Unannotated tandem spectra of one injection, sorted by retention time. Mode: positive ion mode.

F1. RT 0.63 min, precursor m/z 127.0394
mass/charge;Relative intensity
81.0348;7
82.0561;5
83.0478;18
84.9594;19
85.9611;6
93.0224;7
109.0301;100
110.0302;12
114.0353;5
127.0420;79

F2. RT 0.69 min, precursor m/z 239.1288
mass/charge;Relative intensity
105.0343;51
123.0439;24
134.0581;21
135.0647;32
136.0746;29
163.0775;100
165.0566;32
177.0653;38
192.1038;60
220.0826;47

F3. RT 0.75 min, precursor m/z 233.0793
mass/charge;Relative intensity
84.9592;22
86.0984;15
125.9882;12
128.9895;14
144.9614;15
162.9704;16
190.9684;9
193.0039;16
208.9774;11
233.0793;100

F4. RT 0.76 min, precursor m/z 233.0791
mass/charge;Relative intensity
84.9587;24
86.0949;19
113.9669;16
126.0534;11
144.0006;15
147.0417;11
162.9681;17
181.0309;14
208.9741;12
233.0778;100

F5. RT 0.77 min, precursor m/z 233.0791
mass/charge;Relative intensity
84.9578;26
100.9682;9
143.9942;10
144.9571;12
145.9646;9
151.0349;9
162.9699;10
180.9813;11
208.9721;17
233.0787;100

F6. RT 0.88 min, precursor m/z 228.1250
mass/charge;Relative intensity
86.0981;5
105.0339;30
127.0709;6
145.0247;6
149.0605;100
150.0655;7
167.0694;14
177.0574;4
209.1576;5
211.0954;5

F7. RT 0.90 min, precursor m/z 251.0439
mass/charge;Relative intensity
84.9598;31
105.0362;36
136.0621;100
136.9784;19
138.0550;21
152.0029;19
159.1008;20
160.0619;29
168.0349;22
207.9667;18

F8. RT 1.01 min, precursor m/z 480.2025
mass/charge;Relative intensity
120.0812;91
121.0872;4
131.0490;5
149.0599;4
158.9059;5
166.0874;100
167.0900;13

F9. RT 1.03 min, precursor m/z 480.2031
mass/charge;Relative intensity
103.0522;5
120.0807;88
121.0847;11
166.0867;100
167.0928;13

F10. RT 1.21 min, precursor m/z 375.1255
mass/charge;Relative intensity
102.0520;17
120.0793;100
123.0408;19
149.0637;33
166.0871;44
167.0314;95
185.0423;69
199.0534;20
285.8856;16
291.0843;18

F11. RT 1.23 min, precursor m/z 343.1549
mass/charge;Relative intensity
105.0322;41
106.0388;6
120.0812;33
129.0789;8
163.0770;100
164.0797;19
165.0897;7
166.0883;19
249.0461;6
273.0230;6

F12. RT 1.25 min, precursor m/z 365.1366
mass/charge;Relative intensity
129.0690;17
144.0831;9
156.0788;14
170.0576;13
170.9942;9
200.0689;9
201.0076;13
247.1132;10
332.1167;10
365.1381;100

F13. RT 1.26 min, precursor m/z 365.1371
mass/charge;Relative intensity
115.0525;10
144.0798;9
156.0809;11
170.0618;19
183.0703;11
202.1271;9
219.0812;14
221.0365;9
244.0907;9
365.1382;100

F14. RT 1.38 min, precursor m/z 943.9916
mass/charge;Relative intensity
85.0269;6
127.0400;12
205.0736;9
343.1073;6
379.1219;6
391.1379;10
437.1264;12
613.4774;6
903.3018;7
943.9926;100

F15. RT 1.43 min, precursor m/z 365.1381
mass/charge;Relative intensity
81.0719;9
146.9787;11
160.9779;9
202.0517;9
215.0264;16
236.9345;11
260.9983;12
348.1901;11
363.1774;10
365.1398;100

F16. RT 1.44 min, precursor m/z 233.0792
mass/charge;Relative intensity
84.9584;40
110.0611;9
132.9976;9
143.9964;8
152.0729;14
152.9834;9
164.9782;8
185.9786;9
187.1431;13
233.0797;100

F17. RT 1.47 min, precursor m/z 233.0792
mass/charge;Relative intensity
84.9603;15
125.9874;9
144.9619;11
152.0689;22
162.0103;13
162.9704;23
181.0368;13
183.0176;7
193.0037;9
233.0797;100

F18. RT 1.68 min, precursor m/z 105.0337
mass/charge;Relative intensity
77.0369;12
105.0331;100

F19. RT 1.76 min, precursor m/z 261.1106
mass/charge;Relative intensity
118.9449;33
119.0515;37
123.0797;33
126.0921;34
145.0753;46
196.1326;69
214.1421;100
217.0708;34
223.0515;34
242.1345;60

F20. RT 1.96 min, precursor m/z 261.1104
mass/charge;Relative intensity
98.9758;14
101.0564;15
105.0331;23
117.9353;14
145.0762;15
149.0129;36
179.0334;15
187.9257;15
214.1477;27
261.1098;100

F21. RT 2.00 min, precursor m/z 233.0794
mass/charge;Relative intensity
84.9591;12
85.0270;13
125.9859;7
147.0043;7
162.0103;12
162.9664;9
163.0307;10
190.9691;8
193.0026;10
233.0805;100

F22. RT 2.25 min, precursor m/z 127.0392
mass/charge;Relative intensity
79.0168;12
84.9595;100
85.0304;16
92.0101;17
99.0002;18
101.0611;26
102.9708;34
109.0255;47
114.0247;22
127.0392;77

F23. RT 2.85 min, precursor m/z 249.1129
mass/charge;Relative intensity
128.0615;21
129.0700;26
131.0865;15
141.0677;17
145.0650;17
195.0305;21
219.0988;19
231.0773;17
232.0684;20
249.1143;100

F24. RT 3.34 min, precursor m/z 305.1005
mass/charge;Relative intensity
91.0571;26
93.0725;36
114.0369;57
121.1009;28
123.1152;28
149.0142;26
179.0725;34
229.0683;30
259.1166;27
305.1025;100

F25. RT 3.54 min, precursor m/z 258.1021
mass/charge;Relative intensity
105.0330;95
106.0359;19
117.0914;12
160.9926;34
163.0755;100
164.0798;78
179.0019;40
197.0126;43
215.0232;47
258.1012;19

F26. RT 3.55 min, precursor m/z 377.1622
mass/charge;Relative intensity
105.0331;6
160.9923;9
179.0029;12
197.0123;13
197.0846;8
206.0913;6
215.0241;5
258.1020;100
259.1027;5

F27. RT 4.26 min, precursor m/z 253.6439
mass/charge;Relative intensity
98.9809;17
105.0337;30
137.0981;21
152.0058;16
157.0957;20
187.0662;17
197.1078;29
224.1276;55
233.1303;100
235.1441;18

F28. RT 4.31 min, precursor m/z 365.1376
mass/charge;Relative intensity
135.0163;5
171.1160;5
201.1514;6
223.0984;4
227.0356;5
277.0789;5
320.7235;5
363.1842;4
363.2199;10
365.1371;100

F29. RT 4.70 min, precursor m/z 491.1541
mass/charge;Relative intensity
105.0335;27
149.0601;23
160.9916;10
179.0021;9
197.0126;9
215.0240;6
334.0974;100
335.0998;10

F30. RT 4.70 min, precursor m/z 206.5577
mass/charge;Relative intensity
77.0382;9
84.9594;4
105.0333;100
106.0360;10
150.1314;4
160.9661;5
160.9923;7
179.0025;21
197.0105;12
204.0585;6

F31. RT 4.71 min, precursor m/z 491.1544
mass/charge;Relative intensity
105.0335;17
149.0605;15
160.9918;6
179.0025;5
197.0135;5
215.0231;4
334.0976;100
335.1003;9

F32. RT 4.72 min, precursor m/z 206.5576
mass/charge;Relative intensity
77.0381;10
105.0329;100
106.0032;5
106.0360;14
132.9775;5
160.9932;17
165.1111;5
179.0014;43
197.0148;28
203.0244;6

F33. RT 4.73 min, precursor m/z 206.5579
mass/charge;Relative intensity
77.0340;11
93.0738;11
105.0336;100
134.0712;8
149.1010;9
150.9911;16
160.9917;18
163.1119;10
178.9984;14
197.0143;26

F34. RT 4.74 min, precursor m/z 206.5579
mass/charge;Relative intensity
105.0331;100
106.0349;8
125.9873;5
179.0036;5
195.0113;6
195.0522;5
197.0106;8

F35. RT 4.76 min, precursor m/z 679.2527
mass/charge;Relative intensity
93.0691;5
149.0563;10
178.9995;5
223.1363;5
337.1066;58
338.1085;7
365.1364;100
366.1396;15
619.2302;16
620.2345;6

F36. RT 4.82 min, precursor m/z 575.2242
mass/charge;Relative intensity
97.1017;13
160.9918;8
197.0143;11
261.1090;51
262.1132;13
267.0572;8
337.1068;100
338.1121;8
365.1411;11
381.3170;7

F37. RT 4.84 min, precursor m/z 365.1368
mass/charge;Relative intensity
86.1002;6
105.0304;6
105.0675;6
136.9200;7
149.0583;10
215.0285;8
255.1256;6
307.1563;6
359.1433;9
365.1406;100

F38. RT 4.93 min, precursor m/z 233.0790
mass/charge;Relative intensity
85.0626;7
101.0270;10
105.0337;12
123.0821;9
131.0892;10
158.0891;10
181.0557;7
190.0074;8
202.0190;10
233.0812;100

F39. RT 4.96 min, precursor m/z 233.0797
mass/charge;Relative intensity
95.0538;9
101.0221;38
102.0292;15
103.0277;10
176.9977;9
187.0543;9
189.0926;9
191.0190;13
209.0960;12
233.0807;100

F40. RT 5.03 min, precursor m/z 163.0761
mass/charge;Relative intensity
82.9689;3
84.9600;5
91.0527;10
105.0347;34
107.0869;4
119.0471;14
128.0520;4
137.0642;6
163.0773;100

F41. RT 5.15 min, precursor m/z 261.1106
mass/charge;Relative intensity
95.0872;6
100.9870;5
101.0616;7
108.0577;7
145.0838;6
145.1035;7
168.9798;7
176.9902;5
217.1452;4
261.1140;100

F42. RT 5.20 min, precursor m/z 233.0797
mass/charge;Relative intensity
98.9729;8
105.0343;60
160.9918;11
179.0018;30
179.1083;19
187.9994;8
197.0117;10
209.0662;13
215.0207;19
233.0820;100

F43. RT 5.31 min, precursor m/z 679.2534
mass/charge;Relative intensity
89.0575;6
149.0905;5
337.1059;100
338.1085;25
339.1071;4
365.1390;71
366.1379;15

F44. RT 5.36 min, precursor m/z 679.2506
mass/charge;Relative intensity
337.1052;53
338.1122;8
365.1359;100
366.1424;22

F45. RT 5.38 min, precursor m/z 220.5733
mass/charge;Relative intensity
77.0389;9
81.0322;10
105.0330;100
106.0386;7
147.9879;6
160.9915;14
163.0708;8
179.0027;25
215.0230;21
218.0822;10

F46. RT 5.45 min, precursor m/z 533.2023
mass/charge;Relative intensity
105.0337;46
160.9912;11
163.0762;30
179.0022;10
197.0118;8
215.0238;8
301.1102;27
362.1291;100
363.1325;11
503.1381;12

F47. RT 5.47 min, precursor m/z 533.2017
mass/charge;Relative intensity
105.0334;49
160.9917;12
163.0756;40
179.0019;10
197.0139;9
215.0242;8
301.1104;27
362.1295;100
363.1318;8
503.1366;12

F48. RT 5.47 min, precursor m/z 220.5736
mass/charge;Relative intensity
77.0383;13
81.0318;6
105.0330;100
160.9896;10
163.0753;11
179.0021;19
197.0099;18
209.0652;5
215.0225;10
218.0691;7

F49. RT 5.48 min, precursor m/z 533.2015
mass/charge;Relative intensity
105.0336;40
160.9905;9
163.0762;30
179.0026;9
197.0132;7
215.0233;6
301.1118;24
362.1279;100
363.1306;15
503.1415;13

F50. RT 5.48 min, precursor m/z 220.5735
mass/charge;Relative intensity
77.0389;13
81.0348;7
105.0332;100
106.0350;8
160.9933;13
163.0764;24
179.0037;21
184.0052;10
197.0134;27
215.0243;33

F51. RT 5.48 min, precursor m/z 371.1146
mass/charge;Relative intensity
105.0332;100
106.0367;4
163.0758;68
164.0774;5

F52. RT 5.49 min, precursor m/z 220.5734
mass/charge;Relative intensity
105.0336;100
106.0351;6
126.9859;5
160.9919;5
163.0767;19
179.0044;10
197.0118;16
209.0632;7
215.0229;19
218.0688;7

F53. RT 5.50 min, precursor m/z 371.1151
mass/charge;Relative intensity
105.0333;100
106.0360;6
163.0754;58
164.0795;7
205.0157;4
293.0322;5
341.0299;5

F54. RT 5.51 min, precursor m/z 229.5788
mass/charge;Relative intensity
77.0367;15
95.0502;8
105.0341;100
147.9809;7
160.9935;32
163.0742;11
179.0026;7
197.0147;35
209.0692;7
215.0247;43

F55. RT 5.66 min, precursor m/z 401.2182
mass/charge;Relative intensity
113.0247;15
123.0077;100
141.0180;88
151.0026;16
159.0295;57
169.0147;71
187.0249;88
197.0083;13
215.0212;48
271.0795;19

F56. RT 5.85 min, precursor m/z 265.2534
mass/charge;Relative intensity
79.0546;27
81.0697;23
83.0856;34
95.0855;34
109.1015;30
121.1012;22
135.1179;18
149.1340;22
247.2434;68
265.2547;100

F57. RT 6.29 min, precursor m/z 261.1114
mass/charge;Relative intensity
81.0710;15
99.0815;13
118.9164;12
133.1039;12
157.0933;13
197.0152;9
200.2027;15
207.0072;12
212.1456;10
261.1084;100

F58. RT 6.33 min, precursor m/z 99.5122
mass/charge;Relative intensity
78.0029;21
79.9951;15
86.9086;9
87.0034;22
88.0055;43
90.9474;11
96.0106;10
96.0221;11
97.0091;100
98.0049;15

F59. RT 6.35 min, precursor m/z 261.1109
mass/charge;Relative intensity
109.0090;12
112.9907;10
116.0738;14
132.0657;13
135.0077;14
163.0296;15
207.0547;11
214.0291;11
245.2212;21
261.1121;100

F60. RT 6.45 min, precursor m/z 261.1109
mass/charge;Relative intensity
93.0671;18
110.0345;13
128.9888;14
132.0738;16
143.0307;20
145.9983;15
166.9885;14
175.0964;15
216.0001;15
261.1138;100

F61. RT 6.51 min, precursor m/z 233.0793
mass/charge;Relative intensity
116.9944;7
146.9601;8
157.0148;8
160.9868;7
170.1952;7
177.1079;11
191.0864;8
197.0129;8
215.8948;11
233.0782;100

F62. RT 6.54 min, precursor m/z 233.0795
mass/charge;Relative intensity
85.1027;11
115.9638;7
116.9586;9
131.9977;9
149.9415;5
151.9380;7
156.8877;8
183.8549;8
190.9463;10
233.0792;100

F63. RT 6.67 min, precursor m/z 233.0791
mass/charge;Relative intensity
85.1003;24
100.9928;17
109.0974;13
118.9628;12
151.9424;13
158.9848;25
163.9891;18
190.0030;45
202.0487;13
233.0813;100

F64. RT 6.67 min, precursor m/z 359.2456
mass/charge;Relative intensity
95.0874;94
106.9656;45
163.0760;100
166.9847;94
186.9979;49
195.0687;50
239.2390;55
241.0147;50
243.0179;69
313.2799;62

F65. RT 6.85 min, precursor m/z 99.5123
mass/charge;Relative intensity
78.9971;11
79.9968;9
83.9971;11
88.0043;10
89.0020;23
94.0227;9
97.0094;100
98.0080;21

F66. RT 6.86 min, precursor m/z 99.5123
mass/charge;Relative intensity
77.9976;12
78.9961;12
79.9943;17
88.0037;100
89.0011;16
97.0087;78
98.0056;51

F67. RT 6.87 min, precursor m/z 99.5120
mass/charge;Relative intensity
78.9974;12
82.0644;7
88.0044;17
97.0094;100
98.0068;28

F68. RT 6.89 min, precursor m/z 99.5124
mass/charge;Relative intensity
77.9968;7
78.9980;15
83.9960;10
88.0045;61
89.0000;10
97.0099;100
98.0065;32

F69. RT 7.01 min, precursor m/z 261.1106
mass/charge;Relative intensity
84.9566;7
95.0857;8
119.9575;9
131.0500;7
158.9798;12
180.1010;11
180.1525;11
228.8983;8
237.8955;9
261.1119;100

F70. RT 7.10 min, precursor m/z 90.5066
mass/charge;Relative intensity
78.9974;18
88.0037;100
88.1450;10

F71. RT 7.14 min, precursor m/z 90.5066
mass/charge;Relative intensity
88.0050;95
88.5082;100

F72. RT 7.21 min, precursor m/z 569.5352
mass/charge;Relative intensity
85.0440;8
109.1004;12
264.2715;12
265.2563;11
269.1118;8
283.2711;9
317.2530;9
337.1033;7
566.5760;10
569.5370;100

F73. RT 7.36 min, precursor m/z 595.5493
mass/charge;Relative intensity
77.0044;8
83.0873;9
137.0502;5
249.1251;6
254.1735;5
284.1469;5
354.1925;6
557.2947;6
593.5062;8
595.5486;100

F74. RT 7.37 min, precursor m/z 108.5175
mass/charge;Relative intensity
87.0047;29
89.9057;20
98.0125;96
106.0167;100

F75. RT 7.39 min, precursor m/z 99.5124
mass/charge;Relative intensity
78.9973;21
88.0039;66
92.9473;5
97.0094;100
98.0046;5

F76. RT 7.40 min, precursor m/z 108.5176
mass/charge;Relative intensity
76.9229;12
78.9997;12
97.0087;100
98.0115;41
101.0144;12
106.0160;35
107.0159;20

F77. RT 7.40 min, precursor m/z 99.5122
mass/charge;Relative intensity
79.0004;8
88.0044;81
89.0012;13
97.0115;100
98.0095;21

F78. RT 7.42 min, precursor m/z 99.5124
mass/charge;Relative intensity
78.9963;4
88.0043;47
89.0017;13
96.9877;15
97.0099;100
97.9520;6
98.0078;12

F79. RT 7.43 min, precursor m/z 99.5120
mass/charge;Relative intensity
78.9988;15
83.9965;7
88.0048;50
89.0020;7
97.0093;100
98.0078;23

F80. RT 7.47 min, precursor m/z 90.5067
mass/charge;Relative intensity
78.9977;30
88.0030;100

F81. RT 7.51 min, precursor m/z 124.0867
mass/charge;Relative intensity
80.0477;7
115.9630;7
116.9732;29
124.0853;100

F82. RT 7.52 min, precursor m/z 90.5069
mass/charge;Relative intensity
78.9970;26
85.0231;22
86.9416;21
88.0039;100

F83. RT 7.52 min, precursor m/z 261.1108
mass/charge;Relative intensity
117.9609;12
132.0073;10
145.0446;10
151.1181;10
194.9987;11
233.8948;12
251.9067;15
253.9057;14
254.9030;15
261.1130;100

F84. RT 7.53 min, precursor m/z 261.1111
mass/charge;Relative intensity
96.9386;7
111.0227;7
115.9629;8
116.9692;7
138.9705;7
155.9735;6
217.9083;7
220.8662;8
251.9118;21
261.1129;100

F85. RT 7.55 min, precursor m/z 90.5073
mass/charge;Relative intensity
75.9447;18
78.9306;47
79.0002;37
79.0577;9
87.9447;28
88.0033;100
88.9998;16

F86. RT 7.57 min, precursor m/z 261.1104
mass/charge;Relative intensity
93.0662;13
136.9704;9
190.8829;18
191.1750;9
202.8747;14
225.9819;16
237.8949;10
238.8747;10
239.8882;20
261.1115;100

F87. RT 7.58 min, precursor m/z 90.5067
mass/charge;Relative intensity
79.9909;23
88.0040;100
88.9984;18

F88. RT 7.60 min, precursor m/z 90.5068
mass/charge;Relative intensity
78.9994;15
84.0010;16
88.0041;100
89.0066;22

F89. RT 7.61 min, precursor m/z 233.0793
mass/charge;Relative intensity
105.9552;3
120.9082;4
122.9717;6
133.0651;6
135.1158;10
187.9638;12
194.0003;6
202.1603;9
228.8940;8
233.0809;100

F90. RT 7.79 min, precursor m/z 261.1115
mass/charge;Relative intensity
122.9741;12
156.0973;12
169.9926;14
192.8716;12
220.8763;12
228.0035;12
237.8931;20
238.8816;12
255.9062;12
261.1088;100

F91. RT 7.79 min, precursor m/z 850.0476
mass/charge;Relative intensity
175.9861;23
227.9233;16
245.9318;17
337.1869;15
439.9904;16
462.1525;15
675.9885;22
684.6449;26
807.9909;100
809.0138;26

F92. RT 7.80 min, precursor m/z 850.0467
mass/charge;Relative intensity
227.9257;13
337.1056;41
356.0637;18
413.3760;15
563.9727;24
676.0032;16
684.6376;19
685.6361;14
808.0035;100
809.0060;38

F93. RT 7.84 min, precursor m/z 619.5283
mass/charge;Relative intensity
177.1605;9
231.2224;8
244.9303;13
245.9381;8
269.9402;8
289.9449;10
393.9733;10
415.9792;7
617.5116;10
619.5292;100

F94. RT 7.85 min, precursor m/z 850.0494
mass/charge;Relative intensity
185.0738;10
227.9255;14
337.1043;15
359.9387;11
435.1034;9
676.9976;11
678.0097;10
683.6382;15
777.4073;10
807.9977;100

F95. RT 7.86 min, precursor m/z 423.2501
mass/charge;Relative intensity
116.9716;37
135.1209;36
143.0005;50
158.9956;34
167.0408;41
174.9931;39
359.2121;57
377.2235;81
395.2295;100
397.2265;47

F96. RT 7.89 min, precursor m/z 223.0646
mass/charge;Relative intensity
84.9361;41
128.9400;58
155.9765;57
177.9558;70
200.9758;44
207.0343;44
208.0325;78
209.0113;100
210.0112;77
223.0662;60

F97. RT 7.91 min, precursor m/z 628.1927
mass/charge;Relative intensity
207.0332;34
223.0643;46
225.0445;64
285.0092;42
299.0638;47
355.0686;100
356.0720;26
371.1001;58
372.1002;28
429.0919;38

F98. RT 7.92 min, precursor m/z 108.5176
mass/charge;Relative intensity
88.0046;100
89.0048;30
97.0100;84
98.0107;44
106.0139;84
107.0139;58

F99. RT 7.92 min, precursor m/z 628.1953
mass/charge;Relative intensity
207.0318;25
223.0611;49
281.0487;32
299.0636;29
300.0617;26
355.0678;95
356.0721;29
357.0700;28
371.1060;100
372.1027;28

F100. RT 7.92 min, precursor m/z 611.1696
mass/charge;Relative intensity
207.0324;39
223.0658;49
225.0428;98
267.0012;61
281.0501;56
285.0077;66
355.0732;100
356.0729;56
371.1058;74
609.3554;98

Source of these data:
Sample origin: Homo sapiens
MS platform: maXis
Extract: ethanol extraction
Recent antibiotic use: <6 months
Clinical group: rotavirus vaccine non-responder
Material: stool
Study: CMI - UVA Fecal Metabolomics 10.11.2018
